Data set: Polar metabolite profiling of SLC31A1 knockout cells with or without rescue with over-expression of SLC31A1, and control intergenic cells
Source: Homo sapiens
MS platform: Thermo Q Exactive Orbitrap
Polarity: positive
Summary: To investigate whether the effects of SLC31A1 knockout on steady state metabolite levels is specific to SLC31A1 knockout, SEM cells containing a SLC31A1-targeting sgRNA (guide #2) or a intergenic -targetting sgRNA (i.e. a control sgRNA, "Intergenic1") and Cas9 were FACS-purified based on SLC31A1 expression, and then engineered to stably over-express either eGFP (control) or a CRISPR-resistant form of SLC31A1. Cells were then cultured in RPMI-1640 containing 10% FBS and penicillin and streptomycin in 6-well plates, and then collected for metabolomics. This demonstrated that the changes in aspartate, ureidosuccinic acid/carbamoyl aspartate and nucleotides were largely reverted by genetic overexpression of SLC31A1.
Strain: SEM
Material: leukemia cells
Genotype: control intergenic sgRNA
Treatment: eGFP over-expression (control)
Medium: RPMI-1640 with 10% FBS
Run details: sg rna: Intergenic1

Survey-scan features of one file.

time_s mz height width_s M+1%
961 74.096 7.0e6 52 -
980 74.096 5.6e6 8 -
993 118.086 4.3e6 74 -
1002 74.096 6.6e6 15 -
1021 74.096 6.9e6 13 -
1025 74.096 6.0e6 8 -
1029 72.081 3.8e6 15 -
1044 72.081 4.4e6 18 -
1051 72.081 4.8e6 23 -
1051 89.107 4.1e6 119 5
1067 128.948 4.2e6 14 -
1067 128.957 3.7e6 29 -
1070 380.874 7.7e7 24 4
1070 486.839 4.3e7 22 5
1070 552.810 3.9e7 21 6
1070 314.902 3.1e7 24 3
1070 592.803 1.9e7 21 6
1070 420.867 1.8e7 24 4
1070 658.774 1.8e7 21 7
1070 530.829 1.2e7 24 6
1070 764.739 8.9e6 21 8
1070 698.793 7.9e6 21 8
1070 720.775 7.5e6 19 9
1070 826.739 5.6e6 17 14
1070 782.775 5.5e6 22 14
1070 742.757 5.4e6 19 10
1070 928.758 2.8e6 21 12
1072 128.953 5.7e8 32 1
1072 274.910 1.8e8 27 3
1072 234.917 1.7e8 29 2
1072 340.882 9.6e7 25 3
1072 168.946 6.2e7 32 -
1072 446.846 5.4e7 24 5
1072 318.900 2.2e7 27 -
1072 424.864 2.0e7 24 5
1072 402.882 1.7e7 27 6
1072 636.793 1.5e7 21 8
1072 354.895 1.2e7 24 2
1072 508.847 1.1e7 24 6
1072 614.811 1.0e7 22 7
1072 358.892 9.5e6 24 4
1072 252.928 9.0e6 32 3
1072 592.829 9.0e6 22 7
1072 486.864 7.4e6 27 6
1072 698.766 7.4e6 19 7
1072 570.847 7.3e6 25 8
1072 804.758 6.6e6 21 13
1072 676.811 6.3e6 22 16
1072 464.883 5.6e6 27 9
1072 654.829 5.2e6 24 -
1072 398.885 4.1e6 24 -
1072 632.847 3.2e6 24 -
1072 760.793 3.2e6 21 -
1072 738.812 3.0e6 22 10
1072 526.883 3.0e6 27 -
1072 548.865 3.0e6 27 -
1072 906.776 2.8e6 22 19
1072 822.793 2.7e6 24 -
1073 208.938 2.7e7 29 2
1073 954.685 3.3e6 19 13
1075 212.936 2.8e6 32 -
1076 128.949 3.5e6 19 -
1076 234.077 2.8e6 33 -
1078 296.918 7.1e6 30 -
1078 716.830 2.8e6 22 -
1084 72.081 3.2e6 68 -
1087 568.784 3.4e6 10 7
1089 290.884 2.4e7 11 3
1089 356.856 1.2e7 10 3
1089 396.848 9.1e6 10 4
1089 462.820 5.0e6 10 5
1089 502.813 4.2e6 10 6
1089 334.874 3.6e6 11 4
1089 330.876 3.3e6 10 4
1091 250.891 2.7e7 13 2
1091 224.912 4.2e6 13 -
1092 144.927 1.0e8 14 1
1092 184.920 1.3e7 13 1
1092 372.830 5.8e6 11 3
1092 412.822 4.7e6 10 5
1094 266.865 1.5e7 13 2
1094 306.858 1.1e7 11 2
1094 250.051 3.2e6 32 9
1094 428.796 2.6e6 11 4
1095 78.956 8.8e6 11 -
1095 200.894 7.3e6 14 1
1095 388.804 3.1e6 11 4
1097 322.832 6.0e6 13 2
1099 160.901 5.9e7 16 1
1099 94.930 1.4e7 10 -
1099 282.839 8.9e6 13 3
1100 216.868 3.3e6 15 -
1102 176.875 2.2e7 15 1
1102 298.813 4.3e6 13 2
1103 94.930 1.1e7 15 -
1126 128.953 8.9e6 7 1
1156 118.086 4.0e6 84 -
1186 118.086 3.7e6 8 -
